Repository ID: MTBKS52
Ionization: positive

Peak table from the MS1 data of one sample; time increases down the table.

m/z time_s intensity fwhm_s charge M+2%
139.992 369 1.3e1 5 - -
130.009 370 1.6e1 6 - -
186.962 371 5.2e1 25 - -
158.011 371 2.7e1 8 - -
145.938 371 1.4e1 5 - -
100.511 371 1.3e1 3 - -
110.022 372 1.7e1 14 - -
115.970 373 1.9e1 26 - -
155.002 373 1.0e1 4 - -
557.171 374 3.6e1 6 - -
169.982 374 2.2e1 7 - -
689.204 375 2.3e1 4 - -
111.521 375 1.1e1 8 - -
110.022 376 1.7e1 3 - -
331.086 376 1.3e1 5 - -
128.955 377 5.1e1 16 - -
130.012 377 1.7e1 11 - -
139.990 378 1.5e1 9 - -
110.020 379 2.6e1 20 - -
689.216 380 3.0e1 3 - -
102.018 380 1.4e1 6 - -
177.059 382 1.7e1 8 - -
154.997 382 1.5e1 7 - -
161.135 382 1.4e1 7 - -
801.239 382 3.5e1 6 - -
802.230 382 1.3e1 4 - -
159.969 382 1.2e1 3 - -
803.222 384 1.1e1 6 - -
143.962 384 1.1e1 5 - -
117.936 384 1.0e1 9 - -
417.091 386 1.3e1 5 - -
801.230 386 5.3e1 4 - -
873.195 386 4.7e1 8 - -
556.173 386 2.6e1 5 - -
115.972 386 1.6e1 6 - -
832.171 387 1.4e1 6 - -
548.304 387 1.1e1 3 - -
874.184 387 2.8e1 8 - -
154.992 387 1.8e1 3 - -
255.217 387 1.6e1 3 - -
824.317 387 1.1e1 5 - -
764.254 388 1.4e1 5 - -
156.970 388 1.6e1 8 - -
141.964 389 3.8e1 32 - -
145.939 389 1.4e1 2 - -
159.969 389 1.3e1 8 - -
419.103 390 2.2e1 5 - -
186.963 391 5.1e1 13 - -
115.969 391 1.9e1 18 - -
156.975 392 1.6e1 6 - -
186.960 394 4.1e1 5 - -
112.962 394 1.6e1 10 - -
113.966 396 5.3e1 5 - -
112.018 396 3.3e1 15 - -
128.955 396 5.4e1 7 - -
156.976 396 1.9e1 5 - -
100.510 397 2.0e1 8 - -
186.964 398 4.8e1 9 - -
111.988 399 2.7e1 15 - -
154.992 399 1.8e1 4 - -
102.017 399 1.1e1 3 - -
111.522 399 1.1e1 10 - -
114.973 400 1.4e1 10 - -
549.316 400 1.7e1 11 - -
110.021 402 2.3e1 11 - -
567.323 402 1.0e1 5 - -
158.005 402 2.2e1 7 - -
145.939 402 1.7e1 5 - -
130.013 402 1.4e1 12 - -
159.973 403 1.6e1 7 - -
186.962 404 4.9e1 9 - -
156.970 405 1.1e1 3 - -
172.000 406 1.6e1 5 - -
169.983 407 2.0e1 8 - -
143.964 408 1.0e1 5 - -
112.962 409 1.6e1 10 - -
156.967 409 1.1e1 5 - -
117.938 410 1.3e1 5 - -
169.978 411 1.6e1 9 - -
156.974 412 1.0e1 4 - -
171.997 412 1.6e1 18 - -
139.989 412 1.5e1 8 - -
100.510 414 1.6e1 12 - -
141.963 415 3.2e1 9 - -
112.958 416 1.2e1 5 - -
145.937 417 1.8e1 7 - -
241.887 418 1.4e1 5 - -
117.940 419 1.0e1 4 - -
102.014 420 1.4e1 3 - -
130.011 421 1.5e1 12 - -
169.983 421 1.7e1 10 - -
130.015 421 1.5e1 5 - -
114.972 421 1.3e1 4 - -
158.006 422 2.7e1 5 - -
528.165 424 2.7e1 3 - -
169.988 424 1.6e1 5 - -
330.075 424 1.4e1 5 - -
171.996 424 1.3e1 9 - -
141.966 425 3.7e1 9 - -
599.317 425 1.8e1 8 - -
557.173 425 1.3e1 2 - -
497.150 425 3.5e1 11 - -
307.100 425 1.6e1 2 - -
156.973 425 1.5e1 6 - -
383.164 426 2.9e1 3 - -
266.067 426 2.7e1 3 - -
149.139 426 2.0e1 6 - -
498.147 426 1.3e1 5 - -
276.215 427 3.1e1 5 - -
385.150 427 1.7e1 5 - -
169.979 427 1.7e1 5 - -
158.009 428 2.9e1 11 - -
184.988 428 1.3e1 7 - -
112.019 429 3.8e1 30 - -
145.937 429 1.4e1 4 - -
711.378 430 1.6e1 5 - -
365.141 430 1.6e1 8 - -
117.963 430 1.3e1 4 - -
115.967 431 2.3e1 6 - -
149.134 431 1.9e1 4 - -
528.160 431 4.1e1 8 - -
711.398 431 1.1e1 8 - -
111.990 432 1.9e1 5 - -
529.181 432 1.2e1 4 - -
177.131 432 1.3e1 9 - -
351.219 433 5.4e1 5 - -
171.999 433 1.3e1 4 - -
385.159 433 2.4e1 8 - -
710.387 434 3.9e1 3 - -
307.096 434 2.4e1 3 - -
351.225 434 4.6e1 7 - -
557.181 434 1.2e1 3 - -
169.983 435 1.6e1 3 - -
497.142 436 2.6e1 6 - -
182.978 436 1.2e1 3 - -
102.017 437 1.1e1 6 - -
111.520 437 1.1e1 7 - -
139.991 437 1.0e1 3 - -
169.985 438 1.4e1 7 - -
110.021 438 2.7e1 20 - -
112.964 438 1.5e1 5 - -
184.992 438 1.3e1 9 - -
143.967 438 1.1e1 10 - -
141.964 441 3.9e1 14 - -
130.011 441 1.8e1 5 - -
114.975 441 1.4e1 11 - -
172.002 441 1.2e1 6 - -
145.933 442 1.7e1 8 - -
184.979 443 1.2e1 4 - -
102.018 443 1.1e1 5 - -
111.522 443 1.2e1 8 - -
143.966 443 1.1e1 5 - -
158.006 444 2.9e1 5 - -
102.017 447 1.1e1 4 - -
226.185 448 1.1e1 7 - -
115.969 448 2.1e1 12 - -
139.993 448 1.3e1 4 - -
258.897 449 1.1e1 3 - -
165.135 450 1.3e1 8 - -
385.178 450 2.2e1 3 - -
366.156 450 2.1e1 5 - -
158.006 451 2.6e1 3 - -
113.018 451 1.2e1 2 - -
171.999 452 1.4e1 6 - -
296.242 452 1.3e1 6 - -
182.971 453 1.0e1 6 - -
111.522 453 1.2e1 4 - -
111.986 454 2.8e1 29 - -
158.006 454 2.7e1 3 - -
159.968 455 1.6e1 3 - -
165.131 455 2.1e1 7 - -
143.961 455 1.3e1 5 - -
169.985 456 1.6e1 11 - -
147.124 456 1.9e1 5 - -
145.936 456 1.4e1 7 - -
279.100 457 4.1e1 4 - -
269.092 457 3.2e1 8 - -
165.135 457 2.2e1 3 - -
268.077 457 1.5e1 5 - -
238.071 458 4.2e1 6 - -
599.330 458 1.9e1 7 - -
141.965 459 3.9e1 12 - -
112.959 459 1.7e1 6 - -
112.964 459 1.9e1 4 - -
158.005 460 2.2e1 6 - -
159.125 460 1.7e1 6 - -
177.133 460 1.3e1 6 - -
213.158 460 1.2e1 5 - -
366.158 461 3.4e1 4 - -
353.238 461 4.5e1 3 - -
714.409 461 2.7e1 5 - -
715.415 461 2.0e1 4 - -
367.167 461 1.2e1 7 - -
277.226 462 5.6e1 5 - -
307.093 462 3.7e1 14 - -
598.331 462 3.3e1 10 - -
149.134 462 2.9e1 6 - -
385.178 462 2.7e1 9 - -
100.510 462 1.8e1 14 - -
139.989 463 1.1e1 5 - -
